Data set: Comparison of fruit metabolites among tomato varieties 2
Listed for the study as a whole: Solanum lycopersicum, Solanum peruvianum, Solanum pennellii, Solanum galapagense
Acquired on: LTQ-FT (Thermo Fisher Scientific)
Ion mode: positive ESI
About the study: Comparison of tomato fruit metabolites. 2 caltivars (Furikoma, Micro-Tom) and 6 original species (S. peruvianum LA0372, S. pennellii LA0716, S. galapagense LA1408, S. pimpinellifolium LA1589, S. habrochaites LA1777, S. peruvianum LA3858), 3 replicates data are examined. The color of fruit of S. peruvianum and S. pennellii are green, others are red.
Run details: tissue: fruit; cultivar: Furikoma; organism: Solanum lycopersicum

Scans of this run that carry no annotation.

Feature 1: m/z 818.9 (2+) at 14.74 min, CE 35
679.8 61
680.4 52
736.3 78
737.0 60
778.1 84
786.4 100
787.0 79
1065.4 29
1164.5 60
1165.5 36

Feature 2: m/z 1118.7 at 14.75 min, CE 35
679.2 48
784.5 54
1017.9 100
1100.2 75

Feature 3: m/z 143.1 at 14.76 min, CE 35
69.1 8
71.1 8
97.0 11
99.1 4
102.0 84
115.1 5
120.0 4
122.5 16
125.1 100
131.5 4

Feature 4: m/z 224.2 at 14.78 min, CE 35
154.2 4
159.0 5
178.1 8
183.0 26
188.1 6
196.0 6
197.0 11
199.0 4
206.1 12
207.2 100

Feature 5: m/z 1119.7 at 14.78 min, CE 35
888.0 100
1010.3 56

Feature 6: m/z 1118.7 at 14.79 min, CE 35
600.5 35
623.3 61
781.0 33
934.5 100

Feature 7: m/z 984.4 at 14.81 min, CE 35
286.3 15
304.2 45
321.4 19
322.1 100
339.0 35
660.1 15
804.3 24
822.4 20
942.3 15
966.2 69

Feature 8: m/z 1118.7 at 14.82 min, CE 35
544.2 65
1012.5 100

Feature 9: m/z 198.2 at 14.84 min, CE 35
69.1 54
81.2 56
83.2 97
93.2 56
95.2 44
97.1 100
100.2 35
107.2 60
114.2 34
121.1 46

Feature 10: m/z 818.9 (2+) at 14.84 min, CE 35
666.0 20
680.1 55
736.3 46
737.0 37
777.8 36
778.6 23
786.6 100
787.5 20
1164.5 45
1165.6 24

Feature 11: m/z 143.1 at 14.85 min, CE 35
71.1 9
83.1 5
97.1 15
102.0 100
120.1 5
122.6 19
125.1 100
131.4 9

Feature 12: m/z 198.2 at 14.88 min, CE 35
69.1 47
81.2 50
83.2 93
93.2 41
95.2 47
97.1 100
100.1 37
107.2 48
111.1 32
121.2 56

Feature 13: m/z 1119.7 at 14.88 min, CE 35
777.2 28
1013.6 72
1101.5 100

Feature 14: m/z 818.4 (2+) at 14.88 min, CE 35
666.0 17
680.0 50
736.2 35
736.9 25
778.0 49
786.6 100
800.7 15
1065.5 18
1164.5 46
1165.6 14

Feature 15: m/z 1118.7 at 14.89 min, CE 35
576.4 38
954.7 100

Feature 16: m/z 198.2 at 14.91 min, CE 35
69.2 39
81.1 46
83.1 100
93.1 33
95.1 53
97.1 86
100.2 40
107.2 48
114.2 28
121.2 46

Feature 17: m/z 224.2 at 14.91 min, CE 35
95.4 12
158.8 12
160.8 20
178.2 19
182.9 100
189.2 25
196.4 23
197.2 13
206.0 49
207.2 39

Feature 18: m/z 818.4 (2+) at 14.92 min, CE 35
665.8 14
680.0 50
736.6 70
777.8 39
778.5 26
786.6 100
801.2 19
1065.4 16
1164.5 34
1165.5 19

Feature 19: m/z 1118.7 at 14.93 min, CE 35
716.4 100

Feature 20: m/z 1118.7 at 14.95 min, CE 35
599.7 100
666.4 21
779.6 59
1060.3 17
1100.4 43

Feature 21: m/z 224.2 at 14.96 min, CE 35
161.1 7
178.1 8
183.0 32
189.0 8
190.0 12
196.0 19
196.8 26
198.9 7
206.4 19
207.2 100

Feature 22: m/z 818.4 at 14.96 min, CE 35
666.1 27
680.0 89
722.5 22
736.3 82
737.0 43
777.8 65
778.5 21
786.3 100
787.0 60
801.4 20

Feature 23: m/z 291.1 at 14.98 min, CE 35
129.1 100
273.2 3

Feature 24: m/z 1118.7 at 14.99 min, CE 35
485.1 100
648.3 73

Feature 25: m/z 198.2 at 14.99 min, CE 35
69.1 41
81.2 58
83.2 100
93.1 42
95.2 44
97.1 79
100.2 33
107.2 53
111.1 40
121.1 46

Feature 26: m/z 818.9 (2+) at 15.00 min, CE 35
666.0 18
680.0 56
736.3 46
736.9 30
777.8 28
778.5 17
786.6 100
787.4 20
1164.6 31
1165.5 25

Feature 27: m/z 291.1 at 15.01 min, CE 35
129.1 100

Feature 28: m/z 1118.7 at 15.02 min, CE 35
957.3 100

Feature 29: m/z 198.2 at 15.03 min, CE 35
69.1 45
81.2 43
83.2 100
93.1 50
95.2 51
97.2 88
107.2 71
114.2 35
121.1 53
128.2 40

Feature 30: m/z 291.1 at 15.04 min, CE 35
129.0 100

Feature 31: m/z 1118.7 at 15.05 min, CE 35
666.2 29
682.3 100
935.9 39
986.5 14

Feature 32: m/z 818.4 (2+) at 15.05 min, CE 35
680.0 63
736.5 77
744.3 15
777.8 43
778.5 17
786.6 100
800.8 14
1065.5 16
1164.5 39
1165.6 16

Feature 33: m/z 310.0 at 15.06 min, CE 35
177.0 4
202.0 9
204.1 17
209.1 6
244.0 23
245.0 4
246.1 53
247.2 7
268.0 44
282.0 100

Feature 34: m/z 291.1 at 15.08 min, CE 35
129.0 100
217.1 4
245.1 4
255.2 3
273.2 4

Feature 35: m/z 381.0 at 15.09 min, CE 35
312.0 29
312.9 100

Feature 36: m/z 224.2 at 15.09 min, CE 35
159.0 6
161.2 6
178.1 14
179.2 6
183.1 36
196.4 15
197.1 11
206.0 11
207.1 100
208.0 15

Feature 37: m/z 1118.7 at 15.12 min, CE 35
501.4 100
741.8 64

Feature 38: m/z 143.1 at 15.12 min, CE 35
71.1 10
83.0 4
97.1 10
101.2 5
102.1 86
107.2 6
120.0 7
122.5 15
125.1 100
131.4 6

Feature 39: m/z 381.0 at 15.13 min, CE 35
312.0 29
313.0 100

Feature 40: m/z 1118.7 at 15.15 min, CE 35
665.6 100

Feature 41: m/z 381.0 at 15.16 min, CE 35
312.0 41
313.0 100

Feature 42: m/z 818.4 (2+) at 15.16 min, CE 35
679.9 63
736.3 44
736.9 25
744.5 16
778.2 50
786.6 100
800.9 19
1164.5 51
1165.5 18
1221.5 18

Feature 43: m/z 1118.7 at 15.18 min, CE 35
1100.5 100

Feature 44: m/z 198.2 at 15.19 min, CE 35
69.1 50
81.1 52
83.1 100
93.2 44
95.2 32
97.1 87
107.1 65
111.1 43
121.2 50
180.2 30

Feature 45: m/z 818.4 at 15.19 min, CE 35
666.1 26
679.7 46
680.4 25
736.4 70
737.0 35
744.6 25
777.6 29
778.2 52
786.3 100
787.0 69

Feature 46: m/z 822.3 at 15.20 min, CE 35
302.8 7
321.0 19
339.2 39
444.0 12
479.8 7
480.4 13
498.1 100
660.0 10
663.0 13
804.2 28

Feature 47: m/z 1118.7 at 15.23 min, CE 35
693.3 100

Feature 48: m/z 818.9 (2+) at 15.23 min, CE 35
665.9 14
680.0 52
736.5 55
777.7 32
778.6 22
786.7 100
1065.5 17
1164.5 34
1165.5 19
1221.5 12

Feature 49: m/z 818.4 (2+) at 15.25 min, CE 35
666.0 19
680.0 47
736.5 68
777.8 32
778.4 21
786.6 100
801.0 24
1164.5 41
1165.6 18
1221.5 22

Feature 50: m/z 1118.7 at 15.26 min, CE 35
514.4 100

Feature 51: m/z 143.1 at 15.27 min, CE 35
71.2 11
97.2 14
102.0 95
107.1 5
115.2 4
120.0 5
122.5 14
125.1 100
131.4 7
134.0 4

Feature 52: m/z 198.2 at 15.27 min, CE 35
69.2 49
81.2 43
83.0 100
93.1 39
95.1 49
97.1 82
107.1 59
111.1 37
114.1 45
121.2 60

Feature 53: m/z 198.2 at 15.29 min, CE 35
69.2 41
81.1 44
83.0 100
93.2 40
95.2 48
97.1 69
107.2 52
111.1 37
114.1 25
121.2 49

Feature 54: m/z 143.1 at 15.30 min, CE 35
71.1 8
97.1 8
102.1 100
107.1 4
115.1 6
119.9 4
122.6 21
125.1 93
131.4 4
134.0 3

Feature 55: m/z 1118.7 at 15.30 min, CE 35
536.2 100

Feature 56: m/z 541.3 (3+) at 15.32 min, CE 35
491.4 12
509.7 8
525.7 4
680.1 5
736.5 100

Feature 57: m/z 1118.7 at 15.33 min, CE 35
666.1 100

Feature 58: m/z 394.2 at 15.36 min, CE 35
162.0 9
230.1 4
248.0 42
265.2 100
319.1 9

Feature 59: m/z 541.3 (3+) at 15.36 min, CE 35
491.3 13
497.7 3
509.6 6
525.7 5
680.2 6
736.6 100
737.4 3

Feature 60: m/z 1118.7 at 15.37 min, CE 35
972.8 100
